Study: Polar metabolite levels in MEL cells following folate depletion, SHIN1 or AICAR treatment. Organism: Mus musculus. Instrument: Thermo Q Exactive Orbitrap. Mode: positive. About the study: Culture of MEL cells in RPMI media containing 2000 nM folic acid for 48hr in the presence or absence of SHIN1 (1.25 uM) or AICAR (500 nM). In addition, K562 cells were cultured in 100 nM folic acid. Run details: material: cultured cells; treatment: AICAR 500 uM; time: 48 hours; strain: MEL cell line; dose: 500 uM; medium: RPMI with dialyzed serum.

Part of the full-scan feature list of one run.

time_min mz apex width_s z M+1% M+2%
10.79 500.024 2.7e5 11 1 6 -
10.79 223.075 2.5e5 14 - - -
10.83 254.087 3.1e5 17 - - -
10.83 169.025 3.0e5 18 - - -
10.83 616.166 2.9e5 18 - - -
10.84 413.104 1.2e6 13 - - -
10.84 418.059 6.7e5 13 1 18 -
10.86 210.076 1.4e6 14 1 11 9
10.86 244.079 3.8e5 9 - - -
10.86 176.962 2.9e5 16 - - -
10.90 104.071 1.6e6 46 - - -
10.90 198.098 9.9e5 14 - - -
10.90 273.037 8.7e5 16 1 10 -
10.90 285.072 7.7e5 14 1 12 -
10.90 345.043 4.1e5 9 - - -
10.90 359.072 3.3e5 21 - - -
10.90 172.024 2.9e5 21 - - -
10.90 194.118 2.8e5 433 - - -
10.94 200.056 4.4e5 34 - - -
10.94 274.056 4.4e5 15 1 13 -
10.94 252.993 3.9e5 8 - - -
10.94 447.068 3.5e5 9 1 22 -
10.98 205.082 9.0e5 14 - - -
10.98 276.071 5.8e5 25 1 17 -
10.98 228.051 5.5e5 14 - - -
10.98 336.104 5.3e5 12 - - -
10.98 337.088 4.8e5 34 - - -
10.98 380.112 4.6e5 10 1 16 -
10.98 243.061 4.0e5 11 - - -
10.98 306.082 2.7e5 18 - - -
10.98 746.099 2.5e5 11 - - -
11.02 324.092 5.7e5 20 1 14 -
11.02 320.098 4.9e5 36 1 13 -
11.02 319.077 3.5e5 22 - - -
11.02 182.045 2.9e5 34 - - -
11.02 707.983 2.6e5 14 - - -
11.04 287.087 2.8e5 19 - - -
11.05 439.021 6.5e5 10 - - -
11.05 346.125 4.3e5 17 - - -
11.05 617.823 3.9e5 27 2 64 -
11.07 259.113 9.3e5 10 - - -
11.09 753.972 9.7e5 11 1 21 -
11.09 508.043 8.8e5 14 1 10 -
11.09 191.019 8.7e5 18 - - -
11.09 454.998 8.1e5 11 1 14 -
11.09 772.487 6.8e5 9 - - -
11.09 186.016 6.6e5 14 - - -
11.09 567.970 6.6e5 18 - - -
11.09 525.031 6.6e5 14 1 16 -
11.09 216.018 5.0e5 16 - - -
11.09 81.999 4.4e5 11 - - -
11.09 783.473 4.4e5 14 2 74 -
11.09 759.976 4.1e5 18 - - -
11.09 508.054 3.2e5 14 - - -
11.09 155.011 2.8e5 20 - - -
11.09 81.997 2.7e5 14 - - -
11.13 393.078 2.4e6 14 1 16 3
11.13 428.037 1.7e6 17 1 11 2
11.13 348.070 1.2e6 19 1 14 10
11.13 547.000 1.2e6 15 1 22 19
11.13 288.071 8.2e5 17 1 13 -
11.13 627.950 6.4e5 18 - - -
11.13 137.059 6.2e5 18 - - -
11.13 210.061 5.0e5 16 - - -
11.13 200.041 4.9e5 18 - - -
11.13 322.077 4.5e5 14 - - -
11.13 278.087 4.4e5 49 - - -
11.13 545.949 4.3e5 10 - - -
11.13 560.926 4.0e5 16 - - -
11.13 620.199 3.8e5 27 - - -
11.13 295.051 3.7e5 12 - - -
11.13 184.082 2.9e5 9 - - -
11.13 358.040 2.9e5 17 1 9 -
11.13 367.036 2.8e5 11 - - -
11.13 376.051 2.7e5 14 - - -
11.13 136.067 2.7e5 9 - - -
11.17 584.089 1.8e6 14 1 16 -
11.17 422.036 1.3e6 12 1 12 -
11.17 706.999 8.1e5 11 - - -
11.17 508.034 7.5e5 15 - - -
11.17 203.066 7.0e5 46 - - -
11.17 123.040 6.1e5 23 - - -
11.17 419.036 4.1e5 12 - - -
11.17 617.949 3.5e5 25 - - -
11.17 165.051 2.8e5 16 - - -
11.20 247.094 2.4e6 25 1 13 -
11.20 340.088 2.0e6 11 1 10 4
11.20 246.985 1.6e6 25 - - -
11.20 191.066 1.5e6 14 - - -
11.20 481.124 1.3e6 12 1 24 -
11.20 442.064 1.0e6 29 1 17 -
11.20 351.067 9.4e5 14 - - -
11.20 620.073 8.0e5 11 - - -
11.20 319.113 5.7e5 11 - - -
11.20 162.076 5.2e5 55 - - -
11.20 441.067 3.4e5 16 - - -
11.20 86.060 3.1e5 48 - - -
11.20 160.024 2.9e5 11 - - -
11.22 291.130 2.2e6 10 1 11 -
11.22 333.093 1.4e6 14 1 13 -
11.22 257.077 4.4e5 15 1 24 -
11.22 447.119 2.8e5 10 1 10 -
11.22 291.083 2.8e5 16 - - -
11.24 207.061 4.9e5 14 - - -
11.24 619.822 3.9e5 14 - - -
11.24 305.062 3.0e5 11 - - -
11.24 208.045 2.8e5 27 - - -
11.28 203.151 2.4e6 20 1 8 -
11.28 116.034 1.5e6 16 - - -
11.28 509.119 9.2e5 14 1 20 -
11.28 527.130 8.2e5 14 1 19 -
11.28 619.948 5.2e5 34 - - -
11.28 529.989 5.1e5 9 - - -
11.28 305.098 4.8e5 48 - - -
11.28 303.047 4.1e5 14 - - -
11.28 706.016 3.7e5 14 - - -
11.28 232.082 2.8e5 41 - - -
11.32 372.545 1.5e6 12 - - -
11.32 353.094 1.4e6 8 1 8 -
11.32 88.039 1.3e6 14 - - -
11.32 128.045 5.3e5 9 - - -
11.32 74.024 4.9e5 14 - - -
11.32 131.045 4.4e5 14 - - -
11.32 279.159 3.9e5 112 - - -
11.32 364.065 3.4e5 12 - - -
11.32 215.007 3.2e5 14 - - -
11.32 178.048 2.9e5 11 - - -
11.32 708.226 2.6e5 16 - - -
11.34 261.037 1.3e6 12 1 7 -
11.36 744.083 2.1e6 16 1 27 -
11.36 123.055 1.7e6 18 - - -
11.36 375.135 1.1e6 14 - - -
11.36 375.076 5.1e5 16 - - -
11.36 708.369 3.8e5 23 - - -
11.36 374.923 3.5e5 9 - - -
11.36 283.019 3.3e5 12 - - -
11.36 206.152 3.1e5 18 - - -
11.36 375.313 3.0e5 9 - - -
11.36 195.006 2.7e5 25 - - -
11.39 128.045 1.1e6 11 - - -
11.39 177.087 1.0e6 25 - - -
11.39 749.222 7.6e5 11 - - -
11.39 373.048 4.8e5 10 - - -
11.39 199.108 4.2e5 48 - - -
11.39 278.064 4.0e5 11 - - -
11.39 93.778 3.7e5 18 - - -
11.39 127.039 3.3e5 11 - - -
11.39 225.016 3.2e5 14 - - -
11.39 260.088 3.2e5 12 - - -
11.41 427.095 2.4e6 11 1 17 10
11.41 397.097 2.0e6 12 1 15 -
11.43 318.082 1.4e6 23 - - -
11.43 591.123 1.3e6 18 1 23 -
11.43 431.102 6.4e5 11 1 12 -
11.43 410.086 5.7e5 12 1 26 -
11.43 242.077 4.5e5 16 - - -
11.43 357.104 3.4e5 15 - - -
11.43 225.062 3.3e5 18 - - -
11.43 590.127 3.0e5 20 - - -
11.47 187.000 8.9e5 14 - - -
11.47 375.303 2.6e5 12 - - -
11.51 277.103 3.7e5 11 1 18 -
11.51 157.025 3.2e5 11 - - -
11.54 484.277 1.2e6 16 1 25 -
11.54 354.602 8.9e5 17 2 28 -
11.54 191.103 5.6e5 27 - - -
11.54 468.092 3.5e5 11 1 22 -
11.54 404.026 2.9e5 13 - - -
11.58 246.985 1.6e6 16 1 6 8
11.58 552.114 1.2e6 14 1 23 -
11.58 447.019 6.3e5 10 1 15 -
11.58 181.009 6.1e5 21 - - -
11.58 290.146 5.5e5 11 1 12 -
11.58 330.030 5.0e5 27 1 5 -
11.58 746.100 3.8e5 16 1 24 -
11.58 319.077 3.1e5 13 - - -
11.60 263.087 1.1e6 10 1 12 -
11.60 291.083 6.0e5 10 - - -
11.60 317.098 4.4e5 13 1 17 -
11.60 313.064 3.3e5 9 - - -
11.62 171.113 2.4e6 206 - - -
11.62 537.100 1.8e6 11 2 38 -
11.62 394.092 9.6e5 11 1 18 -
11.62 180.087 8.1e5 108 - - -
11.62 252.993 7.0e5 21 - - -
11.62 190.108 6.4e5 221 - - -
11.62 437.098 5.7e5 10 1 15 -
11.62 226.180 4.2e5 203 - - -
11.62 374.156 2.6e5 9 - - -
11.64 361.088 4.3e5 11 - - -
11.64 482.997 2.6e5 16 1 11 -
11.70 323.069 1.2e6 14 2 27 -
11.70 351.067 6.6e5 12 1 13 -
11.70 645.132 6.2e5 14 1 24 16
11.72 290.098 1.6e6 16 - - -
11.74 362.063 1.3e6 10 1 12 -
11.74 308.109 3.1e5 15 1 6 -
11.75 382.109 3.3e5 12 1 13 -
11.77 364.099 3.6e5 13 1 12 -
11.77 84.044 2.6e5 23 - - -
11.79 340.028 3.7e5 22 1 12 -
11.81 467.997 3.9e5 14 - - -
11.81 238.038 2.6e5 12 - - -
11.83 358.099 4.2e5 11 2 41 -
11.85 168.990 2.6e5 11 - - -
11.89 277.103 1.2e6 13 1 12 -
11.89 636.145 9.2e5 14 - - -
11.89 298.187 3.7e5 13 1 18 -
11.89 637.140 3.3e5 18 - - -
11.89 72.081 3.0e5 16 - - -
11.93 146.165 1.5e6 16 1 8 -
11.93 590.090 6.5e5 16 1 17 -
11.93 275.567 5.6e5 9 - - -
11.93 311.085 4.6e5 11 - - -
11.93 309.585 4.0e5 8 - - -
11.93 346.071 3.9e5 10 2 32 -
11.93 231.043 3.0e5 14 - - -
11.93 195.025 2.6e5 14 - - -
11.93 641.151 2.6e5 16 - - -
11.93 298.570 2.6e5 9 2 55 -
11.95 484.117 1.4e6 14 1 19 10
11.95 310.588 1.2e6 13 - - -
11.96 84.044 4.4e5 21 - - -
11.96 307.098 3.2e5 14 2 24 -
11.96 89.107 3.2e5 18 - - -
11.96 259.092 2.9e5 15 - - -
11.96 651.115 2.6e5 16 - - -
11.98 307.102 5.6e5 14 - - -
12.00 465.101 8.6e5 23 - - -
12.04 375.224 1.2e6 10 1 18 -
12.04 245.077 9.4e5 11 - - -
12.04 366.096 4.1e5 33 - - -
12.04 556.138 3.1e5 9 - - -
12.04 711.127 3.0e5 9 - - -
12.06 263.087 2.4e6 10 1 12 -
12.08 188.116 2.1e6 11 2 16 -
12.08 338.342 1.4e6 146 1 24 4
12.08 249.072 1.1e6 11 - - -
12.08 380.076 7.5e5 9 1 15 -
12.08 228.196 5.6e5 230 - - -
12.08 388.110 4.6e5 7 2 28 -
12.08 278.573 4.3e5 8 - - -
12.08 321.093 2.9e5 13 1 19 -
12.10 276.196 8.3e5 221 - - -
12.10 331.077 2.6e5 10 - - -
12.12 147.077 2.4e6 30 1 5 -
12.12 239.139 2.0e6 156 - - -
12.12 506.945 1.2e6 13 1 24 -
12.12 444.032 1.0e6 33 1 15 -
12.12 523.973 5.0e5 15 1 17 -
12.12 201.040 3.9e5 14 - - -
12.16 320.054 7.4e5 9 1 8 5
12.16 547.973 6.4e5 14 1 23 13
12.16 243.026 4.2e5 16 - - -
12.17 506.960 3.1e5 14 - - -
12.19 436.102 5.6e5 14 1 18 -
12.19 364.099 2.8e5 12 1 12 -
12.19 524.956 2.6e5 14 - - -
12.23 322.993 2.4e6 13 1 7 3
12.23 256.030 5.8e5 13 1 14 16
12.23 193.035 4.9e5 14 - - -
12.23 139.003 3.7e5 14 - - -
12.23 175.024 3.5e5 14 - - -
12.23 147.029 3.4e5 14 - - -
12.23 362.072 3.1e5 16 1 17 -
12.25 341.003 2.0e6 14 1 8 2
12.27 230.990 5.4e5 14 - - -
12.27 194.085 5.1e5 214 - - -
12.27 297.057 5.0e5 12 1 17 15
12.27 362.985 4.2e5 14 1 4 -
12.31 236.998 2.5e5 14 - - -
12.33 369.250 1.2e6 23 1 20 1
12.35 185.129 3.8e5 26 2 26 -
12.35 364.203 3.7e5 15 2 35 -
12.39 116.071 1.4e6 21 1 6 -
12.39 133.097 7.7e5 19 1 7 -
12.39 115.087 3.1e5 19 - - -
12.43 606.085 5.1e5 14 1 17 -
12.47 505.961 8.0e5 13 - - -
12.47 378.058 6.6e5 12 1 13 4
12.47 464.082 5.8e5 10 1 15 -
12.50 202.647 1.0e6 19 2 18 -
12.50 179.129 6.3e5 26 - - -
12.50 301.067 3.2e5 15 1 13 -
12.50 189.135 3.1e5 19 - - -
12.52 357.250 2.1e6 21 1 16 2
12.58 112.051 5.0e5 30 - - -
12.62 144.102 1.4e6 19 1 8 -
12.62 156.077 6.9e5 50 - - -
12.64 392.083 1.9e6 14 1 16 -
12.66 414.065 5.7e5 14 1 15 -
12.79 354.060 4.3e5 12 1 14 -
12.81 243.158 6.3e5 23 2 26 -
12.81 89.107 5.6e5 30 - - -
12.81 72.081 5.3e5 33 - - -
12.81 255.098 3.9e5 40 1 12 -
12.81 129.139 2.9e5 26 - - -
12.85 177.033 4.4e5 14 1 12 -
12.89 328.057 1.7e6 13 1 11 5
13.01 177.087 6.4e5 30 1 8 -
13.07 489.091 2.6e5 12 1 16 -
13.10 598.069 2.7e5 14 - - -
13.12 545.967 8.0e5 13 1 29 22
13.12 289.139 4.0e5 25 1 13 -
13.12 586.995 3.7e5 13 1 34 18
13.15 563.978 1.4e6 16 1 23 15
13.15 545.983 5.2e5 15 - - -
13.15 152.057 5.0e5 18 - - -
13.15 186.124 3.0e5 16 - - -
13.15 562.994 2.9e5 16 - - -
13.25 375.115 4.0e5 6 - - -
13.27 334.077 7.4e5 10 - - -
13.27 477.063 7.8e5 12 1 16 2
13.29 612.624 3.0e5 21 - - -
13.32 234.077 9.8e5 87 - - -
13.34 612.695 4.1e5 33 - - -
13.37 612.910 3.6e5 12 - - -
13.42 216.632 1.1e6 10 2 21 -
13.42 123.594 8.9e5 6 - - -
13.42 154.124 6.4e5 16 - - -
13.44 84.081 4.6e5 16 - - -
13.44 128.071 3.7e5 25 - - -
13.47 714.810 1.4e6 46 - - -
13.47 90.095 4.7e5 19 - - -
13.49 714.894 1.1e6 43 - - -
13.49 659.749 8.1e5 46 - - -
13.49 659.826 7.9e5 46 - - -
13.49 659.903 6.6e5 36 - - -
13.49 659.594 4.3e5 31 - - -
13.49 660.057 3.5e5 31 - - -
13.52 714.727 2.0e6 34 - - -
13.52 779.610 8.7e5 30 - - -
13.52 714.476 8.5e5 43 - - -
13.52 135.088 3.7e5 18 - - -
13.52 258.110 1.9e6 4 1 9 -
13.57 612.838 4.1e5 27 - - -
13.59 659.672 6.4e5 31 - - -
13.64 779.519 6.3e5 40 - - -
13.64 612.767 4.5e5 9 - - -
13.64 175.127 3.6e5 10 - - -
13.64 612.911 3.4e5 10 - - -
13.64 660.134 2.9e5 19 - - -
13.67 714.643 1.7e6 40 - - -
13.67 714.560 1.5e6 33 - - -
13.67 779.702 6.5e5 18 - - -
13.67 715.061 5.5e5 33 - - -
13.67 779.337 4.7e5 7 - - -
13.67 779.884 3.9e5 27 - - -
13.67 857.371 3.6e5 34 - - -
13.71 659.980 4.8e5 41 - - -
13.74 779.428 5.5e5 41 - - -
13.74 175.130 2.6e5 6 - - -
13.76 175.127 9.2e5 10 - - -
13.76 714.977 8.8e5 37 - - -
13.76 714.393 5.5e5 6 - - -
13.79 129.139 7.7e5 10 - - -
13.79 779.793 6.9e5 12 - - -
13.79 715.144 3.1e5 28 - - -
13.79 857.271 3.0e5 7 - - -
13.81 158.093 1.4e6 28 - - -
13.81 116.071 9.0e5 28 - - -
13.81 70.065 7.6e5 9 - - -
13.81 144.982 3.5e5 74 - - -
13.81 144.126 3.0e5 37 - - -
13.81 245.113 2.8e5 26 - - -
13.81 779.975 2.7e5 7 - - -
13.84 612.910 2.5e5 7 - - -
13.86 218.186 6.6e5 47 - - -
13.86 659.593 4.5e5 6 - - -
13.86 131.101 3.2e5 19 - - -
13.86 175.106 3.1e5 13 - - -
13.86 175.180 3.1e5 15 - - -
13.89 175.111 1.2e6 21 - - -
13.89 177.123 7.1e5 25 - - -
13.89 184.130 4.7e5 25 - - -
13.89 173.104 3.7e5 24 - - -
13.89 612.694 3.1e5 9 - - -
13.91 197.101 1.7e6 21 - - -
13.91 184.124 1.4e6 26 - - -
13.91 349.231 7.4e5 10 1 18 1
13.91 175.057 3.7e5 18 - - -
13.91 203.223 2.9e5 21 - - -
13.91 219.109 2.7e5 21 - - -
13.93 112.087 1.3e6 22 - - -
13.93 175.128 1.2e6 15 - - -
13.93 386.207 1.2e6 19 1 15 -
13.93 129.114 6.6e5 19 - - -
13.93 145.109 6.0e5 22 - - -
13.93 136.103 5.7e5 12 - - -
13.93 371.213 5.4e5 12 1 14 -
13.93 174.088 4.7e5 26 - - -
13.93 175.182 3.1e5 7 - - -
13.96 219.083 5.8e5 22 - - -
13.96 175.129 4.6e5 25 - - -
13.98 207.109 2.7e5 22 - - -
14.01 857.371 4.2e5 12 - - -
14.03 138.106 1.3e6 21 - - -
14.03 136.103 5.6e5 9 - - -
14.03 146.093 3.1e5 24 - - -
14.28 188.176 3.1e5 67 - - -
